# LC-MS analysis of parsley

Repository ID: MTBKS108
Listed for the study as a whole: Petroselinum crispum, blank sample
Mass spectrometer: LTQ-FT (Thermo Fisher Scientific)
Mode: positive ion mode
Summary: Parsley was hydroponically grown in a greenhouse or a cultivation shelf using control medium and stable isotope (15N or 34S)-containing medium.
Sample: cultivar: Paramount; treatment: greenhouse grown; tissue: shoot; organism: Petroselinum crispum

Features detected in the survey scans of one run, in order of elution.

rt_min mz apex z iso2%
45.81 843.098 7.6e4 - -
45.81 581.541 6.1e4 - -
45.81 526.160 5.8e4 - -
45.81 612.647 5.8e4 - -
45.81 433.113 5.5e4 1 -
45.81 560.321 4.5e4 - -
45.81 673.288 3.9e4 - -
45.81 847.071 3.4e4 - -
45.81 483.724 2.9e4 - -
45.81 482.102 2.8e4 - -
45.81 361.095 2.8e4 - -
45.81 906.362 2.7e4 - -
45.84 516.208 1.0e5 - -
45.84 696.439 7.1e4 1 -
45.84 526.187 5.0e4 - -
45.84 736.649 4.8e4 - -
45.84 1104.950 3.9e4 - -
45.84 183.086 3.6e4 - -
45.84 673.221 3.3e4 - -
45.84 849.973 3.3e4 - -
45.84 680.389 3.2e4 - -
45.84 553.286 2.7e4 - -
45.87 589.193 9.7e4 1 -
45.91 526.199 5.8e4 - -
45.91 650.006 5.7e4 - -
45.91 613.892 5.0e4 - -
45.91 690.626 4.5e4 - -
45.91 522.292 4.3e4 - -
45.91 736.665 4.0e4 - -
45.91 113.033 3.7e4 - -
45.91 1104.976 3.6e4 - -
45.91 271.060 3.5e4 - -
45.94 649.994 5.1e4 - -
45.94 480.436 3.9e4 - -
45.94 552.504 3.3e4 - -
45.94 849.992 3.1e4 - -
45.97 561.176 3.1e4 - -
46.00 569.188 3.1e4 - -
46.03 271.060 4.0e4 - -
46.03 697.199 3.0e4 - -
46.06 581.594 3.0e4 - -
46.06 482.260 2.6e4 1 -
46.09 450.198 1.1e5 1 -
46.09 415.160 7.4e4 1 -
46.09 671.256 5.6e4 1 -
46.09 1129.189 4.3e4 1 27
46.09 480.424 3.0e4 - -
46.16 1129.242 1.2e5 1 19
46.19 482.260 4.0e4 1 -
46.19 690.612 3.0e4 - -
46.23 183.086 3.7e4 - -
46.23 484.276 3.1e4 - -
46.26 681.167 3.3e4 1 -
46.30 371.207 6.6e4 1 -
46.30 484.239 5.4e4 - -
46.36 474.291 6.9e4 - -
46.36 725.157 5.9e4 1 -
46.36 360.165 5.9e4 1 -
46.36 609.218 3.7e4 1 -
46.36 475.218 3.2e4 - -
46.38 993.289 1.3e5 1 16
46.38 611.234 6.8e4 1 -
46.38 783.199 6.6e4 1 -
46.38 717.313 5.3e4 1 -
46.38 873.210 4.8e4 1 -
46.38 506.224 3.2e4 - -
46.38 903.221 2.9e4 1 -
46.41 661.347 4.5e4 1 -
46.41 803.241 3.8e4 1 -
46.41 503.192 2.8e4 1 -
46.45 1381.200 3.1e4 - -
46.45 736.663 3.0e4 - -
46.45 690.621 2.7e4 - -
46.45 1104.982 2.7e4 - -
46.47 581.593 4.8e4 - -
46.47 650.013 4.5e4 - -
46.47 526.205 3.9e4 - -
46.47 874.300 3.6e4 1 -
46.47 690.639 3.5e4 - -
46.47 613.901 3.3e4 - -
46.47 480.449 2.7e4 - -
46.47 484.312 2.7e4 - -
46.50 467.286 5.6e4 1 -
46.50 411.129 5.4e4 - -
46.50 462.234 4.8e4 - -
46.50 606.407 3.6e4 1 -
46.53 504.321 1.1e5 1 -
46.53 459.262 1.0e5 1 -
46.53 581.575 4.9e4 - -
46.53 526.188 4.5e4 - -
46.53 649.992 4.4e4 - -
46.53 476.271 2.9e4 - -
46.53 480.427 2.9e4 - -
46.53 565.127 2.9e4 - -
46.53 736.650 2.8e4 - -
46.57 1023.300 7.8e4 1 13
46.57 463.124 6.2e4 1 -
46.57 480.435 3.2e4 - -
46.60 695.294 5.7e4 1 -
46.60 481.244 5.2e4 1 -
